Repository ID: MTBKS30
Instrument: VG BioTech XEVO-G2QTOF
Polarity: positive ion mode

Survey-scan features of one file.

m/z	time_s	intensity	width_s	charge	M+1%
143.959	5	4.7e2	2	-	-
163.938	5	3.9e2	1	-	-
159.967	7	5.4e2	5	-	-
163.940	8	5.1e2	2	1	12
184.984	8	3.6e2	2	-	-
158.002	8	4.7e2	1	-	-
113.961	8	5.5e2	1	-	-
139.964	8	3.7e2	0	-	-
163.941	10	4.6e2	1	1	15
145.927	10	4.1e2	1	-	-
159.967	11	5.1e2	4	-	-
163.940	11	6.0e2	4	-	-
97.968	12	3.6e2	1	-	-
184.987	12	4.4e2	1	1	10
163.944	13	3.9e2	1	-	-
159.969	14	5.1e2	1	-	-
159.965	15	5.6e2	3	-	-
182.984	15	8.1e2	4	-	-
163.936	16	3.9e2	1	-	-
117.934	17	4.0e2	3	-	-
182.985	17	6.8e2	4	-	-
145.930	18	3.5e2	3	-	-
143.957	18	4.0e2	1	-	-
158.003	19	3.8e2	4	-	-
163.941	19	4.9e2	2	-	-
143.959	20	5.9e2	4	-	-
163.939	21	5.4e2	7	-	-
159.966	22	3.9e2	2	-	-
158.003	22	4.4e2	3	-	-
159.968	23	3.8e2	2	-	-
159.965	24	5.5e2	2	-	-
143.960	25	4.2e2	2	-	-
117.934	25	4.3e2	4	-	-
158.000	25	3.8e2	1	-	-
182.986	26	6.8e2	2	-	-
182.983	27	7.1e2	1	-	-
118.943	27	5.2e2	1	1	12
159.965	28	4.1e2	2	-	-
143.959	29	5.0e2	2	-	-
159.967	29	4.1e2	2	-	-
128.950	30	8.5e2	14	-	-
118.943	30	3.7e2	3	-	-
159.966	31	4.3e2	1	-	-
186.960	31	5.0e2	1	1	21
143.958	31	4.3e2	3	-	-
159.966	34	5.1e2	3	-	-
117.933	34	3.7e2	3	-	-
158.003	34	4.2e2	1	-	-
184.985	35	3.6e2	1	-	-
142.959	36	3.8e2	2	-	-
118.942	37	4.9e2	4	-	-
163.940	38	5.1e2	2	-	-
163.938	38	3.5e2	1	-	-
128.949	38	6.1e2	1	-	-
182.985	38	5.8e2	1	-	-
159.967	39	4.8e2	3	-	-
158.002	39	3.5e2	1	-	-
117.934	40	4.8e2	2	-	-
143.959	40	4.3e2	3	-	-
163.940	41	4.6e2	2	-	-
411.929	43	4.9e2	1	-	-
265.015	43	7.1e2	1	-	-
298.945	43	7.2e2	2	-	-
298.941	44	5.3e2	1	-	-
470.913	44	6.6e2	1	-	-
414.924	44	4.8e2	1	-	-
227.985	44	6.9e2	0	-	-
316.952	44	5.7e2	1	-	-
526.918	44	4.9e2	1	-	-
453.906	44	4.5e2	1	-	-
265.018	44	1.0e3	1	-	-
643.885	44	1.0e3	1	-	-
454.900	44	4.1e2	1	-	-
354.935	44	9.9e2	1	-	-
220.983	44	9.7e2	2	-	-
527.901	44	8.3e2	3	-	-
614.888	44	6.3e2	1	-	-
355.930	44	5.0e2	2	-	-
538.890	44	4.9e2	2	-	-
500.903	44	3.5e2	3	-	-
755.867	44	6.0e2	2	-	-
585.903	44	5.4e2	1	-	-
753.872	44	4.6e2	1	-	-
499.904	44	4.5e2	1	-	-
355.943	44	3.7e2	1	-	-
243.998	44	9.2e2	2	-	-
106.004	44	6.1e2	4	-	-
337.968	44	4.2e2	4	-	-
298.934	44	4.0e2	1	-	-
414.928	44	3.5e2	1	-	-
107.001	45	7.6e2	3	-	-
413.870	45	6.5e2	2	-	-
528.902	45	5.4e2	3	1	38
925.826	45	3.8e2	1	1	81
497.909	45	9.6e2	3	-	-
754.865	45	8.2e2	3	-	-
240.953	45	8.0e2	3	-	-
228.968	45	7.8e2	3	-	-
840.852	45	5.1e2	1	1	78
697.869	45	4.1e2	1	-	-
386.930	45	1.0e3	1	-	-
227.987	45	9.9e2	1	-	-
66.019	45	6.4e2	3	-	-
272.942	45	6.0e2	2	-	-
586.890	45	5.6e2	3	-	-
756.855	45	5.4e2	1	-	-
696.877	45	5.2e2	3	-	-
582.897	45	1.1e3	3	-	-
585.887	45	8.9e2	3	-	-
868.846	45	7.8e2	2	2	60
453.900	45	6.5e2	2	-	-
158.012	45	6.1e2	4	-	-
812.857	45	5.3e2	2	-	-
309.975	45	5.0e2	4	-	-
855.336	45	4.1e2	1	-	-
699.879	45	3.9e2	1	-	-
357.935	45	3.8e2	1	-	-
752.861	45	3.6e2	1	-	-
871.845	45	3.6e2	1	-	-
157.016	45	8.1e2	3	-	-
870.828	45	4.5e2	3	-	-
898.839	45	4.0e2	1	-	-
400.939	45	3.7e2	1	-	-
471.920	45	3.6e2	2	-	-
288.957	45	9.7e2	4	-	-
298.941	45	8.4e2	2	1	25
468.914	45	8.0e2	3	-	-
297.943	45	7.5e2	3	-	-
470.915	45	5.5e2	1	-	-
423.959	45	5.4e2	1	-	-
728.867	45	4.6e2	1	-	-
123.040	45	4.5e2	1	-	-
74.033	45	3.8e2	1	-	-
842.838	45	3.6e2	1	-	-
140.961	45	3.6e2	3	-	-
386.918	45	7.6e2	0	-	-
355.936	45	5.6e2	1	-	-
527.892	45	5.6e2	1	-	-
983.826	45	4.4e2	2	1	62
812.357	45	4.0e2	1	-	-
724.871	45	3.8e2	1	-	-
451.903	45	1.0e3	4	-	-
869.838	45	7.0e2	2	-	-
614.901	45	6.3e2	1	-	-
698.867	45	4.9e2	4	-	-
856.345	45	3.9e2	2	-	-
726.857	45	3.7e2	3	-	-
354.933	45	9.4e2	2	-	-
271.947	45	8.8e2	4	-	-
726.871	45	6.1e2	3	1	69
425.951	45	4.2e2	4	-	-
94.546	45	4.0e2	3	-	-
725.864	45	3.7e2	2	-	-
243.000	46	9.6e2	3	-	-
227.985	46	8.9e2	1	-	-
753.866	46	6.4e2	1	2	65
100.024	46	5.2e2	3	-	-
842.853	46	4.5e2	1	-	-
242.954	46	3.8e2	3	-	-
87.994	46	9.6e2	4	-	-
356.930	46	8.5e2	3	-	-
613.896	46	7.8e2	1	-	-
753.858	46	6.8e2	2	2	61
469.913	46	5.6e2	2	-	-
315.956	46	5.0e2	1	-	-
583.393	46	3.9e2	3	-	-
854.839	46	3.8e2	1	2	99
585.909	46	3.5e2	1	-	-
287.960	46	8.0e2	3	-	-
585.894	46	7.9e2	1	-	-
243.996	46	7.8e2	2	-	-
755.849	46	5.7e2	1	-	-
160.992	46	5.0e2	4	-	-
756.865	46	7.1e2	2	-	-
697.876	46	5.1e2	1	-	-
840.847	46	4.8e2	1	-	-
868.833	46	4.6e2	1	-	-
798.354	46	4.0e2	2	-	-
670.883	46	3.9e2	2	-	-
267.016	46	3.9e2	1	-	-
854.855	46	3.7e2	2	-	-
231.924	46	3.6e2	3	-	-
869.846	46	5.4e2	1	2	70
470.909	46	5.3e2	1	-	-
644.869	46	4.1e2	1	-	-
413.869	46	7.0e2	1	1	42
266.016	46	5.0e2	4	-	-
867.837	46	4.6e2	1	-	-
536.887	46	3.8e2	1	-	-
613.887	46	8.3e2	1	-	-
644.881	46	7.9e2	4	-	-
387.927	46	3.8e2	1	-	-
272.947	46	5.1e2	1	-	-
610.880	47	7.4e2	1	-	-
468.910	47	5.1e2	1	-	-
288.950	47	4.8e2	1	-	-
450.907	47	6.1e2	1	-	-
130.086	47	3.8e2	2	-	-
141.959	47	4.1e2	2	-	-
288.960	47	5.0e2	1	-	-
436.849	47	1.0e3	1	-	-
435.848	47	5.3e2	1	-	-
602.769	48	1.0e3	1	-	-
522.814	48	6.6e2	1	-	-
492.788	48	5.1e2	1	-	-
686.732	48	5.7e2	1	-	-
658.722	48	5.6e2	1	-	-
772.692	48	4.3e2	0	-	-
742.672	48	7.2e2	1	-	-
826.630	48	5.8e2	1	-	-
1192.489	48	4.2e2	1	-	-
770.690	48	3.8e2	1	-	-
740.678	48	9.3e2	1	-	-
658.702	48	6.5e2	1	1	26
908.596	48	5.3e2	1	-	-
940.622	48	3.7e2	1	-	-
189.160	48	3.7e2	2	-	-
994.551	48	4.8e2	1	-	-
1330.398	48	4.4e2	1	-	-
657.704	48	3.9e2	1	-	-
1164.473	48	3.7e2	1	-	-
824.629	48	6.7e2	1	-	-
1162.470	48	4.2e2	1	-	-
824.642	48	5.9e2	1	-	-
1130.479	48	4.3e2	1	-	-
1062.503	48	4.0e2	1	-	-
978.545	48	3.9e2	1	-	-
1132.471	48	6.8e2	0	-	-
1020.521	48	5.6e2	1	-	-
742.685	48	4.6e2	1	-	-
979.546	48	4.6e2	1	1	78
994.568	48	4.1e2	1	1	30
992.547	48	3.8e2	1	1	54
1246.433	48	3.6e2	1	-	-
545.722	49	4.3e2	1	-	-
1230.439	49	4.1e2	1	-	-
1358.380	49	3.7e2	1	-	-
1104.466	49	3.5e2	1	-	-
1146.468	49	4.0e2	2	1	94
1189.453	49	3.6e2	1	-	-
1384.326	49	6.0e2	1	-	-
1468.321	49	5.0e2	1	-	-
1021.517	49	4.8e2	1	-	-
1105.477	49	3.9e2	1	-	-
1342.354	49	6.6e2	1	-	-
1173.453	49	6.1e2	0	-	-
965.534	49	6.0e2	1	-	-
1273.402	49	4.0e2	1	-	-
1214.416	49	9.5e2	1	-	-
1004.515	49	5.9e2	2	-	-
1302.401	49	5.1e2	1	-	-
921.572	49	4.6e2	1	-	-
1343.336	49	4.2e2	2	-	-
1048.993	49	4.1e2	1	1	46
293.848	49	4.0e2	1	-	-
1174.420	49	3.8e2	1	2	71
1466.294	49	3.7e2	2	-	-
879.577	49	8.4e2	2	-	-
1257.399	49	8.0e2	2	-	-
882.583	49	6.6e2	1	-	-
1386.345	49	4.9e2	1	-	-
1132.951	49	4.9e2	1	-	-
1299.386	49	8.5e2	2	-	-
1088.485	49	6.1e2	2	-	-
1172.439	49	5.2e2	1	-	-
1301.366	49	4.5e2	1	-	-
922.552	49	9.9e2	2	1	54
1050.492	49	9.5e2	1	-	-
1175.434	49	7.8e2	1	1	78
965.521	49	6.0e2	1	-	-
1383.341	49	5.0e2	1	-	-
1092.477	49	4.1e2	1	1	41
1173.439	49	1.0e3	2	-	-
1258.398	49	8.7e2	2	1	61
1343.362	50	5.6e2	1	-	-
1173.946	50	4.7e2	1	-	-
1050.472	50	4.3e2	2	-	-
207.890	50	1.1e3	2	-	-
1049.497	50	9.5e2	1	1	78
1215.422	50	8.6e2	2	-	-
1382.349	50	6.2e2	2	-	-
630.687	50	6.1e2	1	-	-
920.556	50	6.1e2	1	-	-
1440.320	50	4.9e2	1	-	-
923.545	50	4.2e2	1	-	-
1259.375	50	3.9e2	1	-	-
882.569	50	8.1e2	1	-	-
1298.380	50	7.6e2	2	-	-
1386.329	50	7.0e2	2	1	49
1134.475	50	6.6e2	0	-	-
1091.488	50	6.1e2	2	-	-
1215.401	50	5.4e2	1	-	-
881.567	50	5.0e2	1	-	-
1467.301	50	4.7e2	1	-	-
465.047	50	4.6e2	1	-	-
1470.303	50	4.5e2	0	-	-
1177.421	50	3.7e2	1	-	-
1174.435	50	1.1e3	2	-	-
921.554	50	8.2e2	2	-	-
965.543	50	8.0e2	2	-	-
1004.530	50	5.6e2	1	-	-
251.033	50	5.4e2	2	-	-
1385.344	50	5.2e2	1	-	-
1047.995	50	3.8e2	1	-	-
545.732	50	7.6e2	2	-	-
714.651	50	5.7e2	2	-	-
1300.347	50	4.5e2	1	-	-
210.882	50	7.6e2	2	-	-
320.869	50	5.7e2	1	-	-
716.632	50	4.1e2	2	-	-
632.658	50	6.5e2	1	-	-
616.656	50	3.7e2	1	-	-
634.657	50	3.6e2	1	-	-
380.770	50	8.5e2	1	-	-
450.739	50	6.9e2	1	-	-
870.544	50	5.3e2	1	-	-
548.698	50	4.9e2	1	-	-
702.622	50	3.8e2	1	-	-
448.741	51	1.0e3	0	-	-
331.874	51	7.5e2	1	-	-
296.808	51	6.5e2	1	-	-
786.583	51	4.9e2	1	-	-
499.795	51	4.6e2	1	-	-
700.623	51	4.3e2	1	-	-
618.658	51	4.1e2	1	-	-
954.517	51	4.0e2	1	-	-
465.041	51	9.7e2	1	-	-
181.961	51	8.4e2	1	-	-
522.670	51	5.2e2	1	-	-
196.857	51	4.5e2	1	-	-
140.070	51	4.6e2	1	-	-
222.986	51	4.3e2	1	-	-
524.665	51	4.1e2	1	-	-
209.955	51	9.0e2	1	-	-
410.986	51	7.6e2	2	-	-
296.063	51	7.3e2	1	-	-
321.845	51	5.6e2	1	-	-
125.059	51	6.2e2	2	-	-
286.783	51	5.7e2	1	-	-
457.009	51	5.2e2	1	-	-
323.843	51	4.0e2	1	-	-
360.109	51	3.8e2	1	-	-
158.080	51	7.0e2	2	1	16
176.894	51	6.2e2	1	-	-
455.005	51	5.4e2	1	-	-
360.103	51	4.6e2	1	-	-
335.860	51	4.0e2	1	-	-
362.710	51	3.8e2	1	-	-
397.857	51	6.1e2	1	-	-
336.947	51	5.7e2	1	-	-
348.785	51	9.3e2	1	-	-
261.929	51	7.3e2	1	-	-
223.972	52	1.0e3	1	-	-
446.762	52	7.9e2	1	-	-
158.085	52	4.0e2	1	-	-
373.030	52	1.0e3	2	-	-
310.824	52	7.2e2	1	-	-
74.023	52	3.5e2	1	-	-
310.831	52	6.7e2	2	-	-
147.076	52	5.0e2	1	-	-
231.134	52	4.3e2	1	-	-
116.036	52	4.3e2	3	-	-
186.015	52	8.9e2	1	-	-
214.851	52	3.6e2	0	-	-
298.993	52	1.0e3	2	-	-
116.033	52	6.1e2	1	-	-
357.029	52	4.6e2	1	-	-
322.150	52	4.5e2	2	-	-
286.138	52	3.7e2	1	-	-
394.980	52	5.5e2	3	-	-
184.074	53	5.9e2	2	-	-
120.065	53	8.4e2	2	-	-
134.081	53	8.5e2	2	-	-
294.002	53	6.9e2	3	-	-
490.173	53	4.9e2	2	1	32
174.886	53	4.7e2	1	-	-
186.018	53	4.6e2	1	-	-
243.025	53	4.6e2	2	-	-
235.023	53	4.2e2	1	-	-
143.081	54	4.6e2	1	-	-
161.102	54	3.7e2	1	-	-
383.084	54	6.4e2	2	-	-
243.028	54	4.7e2	2	-	-
325.112	54	3.9e2	1	-	-
322.971	54	3.6e2	2	-	-
174.884	54	4.2e2	1	-	-
291.044	54	3.6e2	0	-	-
564.215	54	9.2e2	2	-	-
270.096	54	3.7e2	1	-	-
324.011	54	4.0e2	1	-	-
175.058	55	5.5e2	5	-	-
174.075	55	4.8e2	2	-	-
298.994	55	4.1e2	2	-	-
564.207	55	6.8e2	1	-	-
513.119	55	3.8e2	2	-	-
302.028	55	5.2e2	1	-	-
175.062	55	4.8e2	1	-	-
457.111	55	6.0e2	1	-	-
517.008	55	5.2e2	1	-	-
128.109	56	6.9e2	1	-	-
